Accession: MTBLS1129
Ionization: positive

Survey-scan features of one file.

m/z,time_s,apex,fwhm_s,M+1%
110.008,18,2.1e5,2,12
128.019,18,1.5e5,2,-
130.085,19,3.0e5,1,5
223.026,20,3.4e5,1,-
207.051,20,1.2e5,1,-
206.886,20,3.3e5,1,-
122.924,20,2.1e5,1,-
290.850,20,1.5e5,1,-
235.059,20,1.2e5,1,-
510.789,20,1.1e5,1,-
426.828,20,9.5e4,1,4
251.032,20,2.8e5,2,5
201.934,21,1.2e5,1,-
175.119,21,1.2e6,1,6
222.031,21,6.5e5,1,-
206.057,21,1.3e5,2,-
296.069,21,1.2e5,1,-
358.189,21,1.2e5,1,-
203.053,21,1.1e5,1,5
184.074,21,3.7e6,2,6
104.106,21,8.4e5,2,4
367.143,21,3.1e5,1,8
258.113,22,5.1e5,1,6
291.133,22,1.0e5,1,-
184.320,22,9.3e4,1,-
162.113,22,2.1e6,2,5
130.050,22,2.5e5,2,4
489.122,22,1.7e5,2,11
118.086,22,2.6e5,2,4
98.984,22,2.4e5,2,-
203.150,22,5.0e5,1,7
132.077,23,8.9e5,2,3
465.056,23,2.7e5,2,11
427.101,23,8.5e5,2,12
134.118,23,3.9e5,2,5
130.109,23,1.8e5,1,-
705.196,23,1.6e5,2,19
116.070,23,1.1e5,2,5
144.103,23,3.5e5,2,6
689.220,23,9.4e4,2,20
